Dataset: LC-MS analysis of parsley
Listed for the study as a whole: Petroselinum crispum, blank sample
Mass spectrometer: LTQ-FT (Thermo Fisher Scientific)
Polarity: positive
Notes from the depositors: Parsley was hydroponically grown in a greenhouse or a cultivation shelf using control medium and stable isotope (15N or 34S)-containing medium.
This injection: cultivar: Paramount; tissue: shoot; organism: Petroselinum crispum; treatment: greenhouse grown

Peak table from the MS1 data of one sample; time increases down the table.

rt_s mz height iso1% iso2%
557 650.0147 3.2e4 - -
559 581.5905 5.9e4 - -
559 526.2022 5.5e4 - -
562 213.0179 5.7e4 - -
562 480.4328 5.6e4 - -
566 581.5902 8.2e4 - -
566 526.2009 7.1e4 - -
566 552.5112 5.2e4 - -
566 197.0399 5.0e4 - -
568 283.0257 3.5e4 - -
570 650.0040 8.8e4 - -
570 480.4396 6.5e4 - -
570 789.2874 3.1e4 - -
572 257.9770 9.0e4 15 14
572 151.0347 4.6e4 - -
572 526.1653 3.0e4 - -
572 480.4122 2.9e4 - -
573 613.8940 6.7e4 - -
573 213.0174 6.7e4 - -
577 241.9994 1.0e5 - -
577 526.1767 9.4e4 - -
577 502.2586 3.6e4 - -
577 356.4454 3.4e4 - -
579 526.1930 1.3e5 - -
579 649.9969 1.3e5 - -
579 613.8858 1.1e5 - -
579 1381.1969 9.8e4 - -
579 690.6240 9.4e4 - -
579 480.4351 8.5e4 - -
579 1104.9749 6.8e4 - -
579 849.9945 6.0e4 - -
579 553.9119 4.9e4 - -
579 439.9319 4.8e4 - -
579 789.2763 4.6e4 - -
579 243.9969 3.0e4 - -
581 1381.1697 9.6e4 - -
581 736.6490 9.5e4 - -
581 613.8643 9.0e4 - -
581 197.0400 8.9e4 - -
581 1104.9523 7.2e4 - -
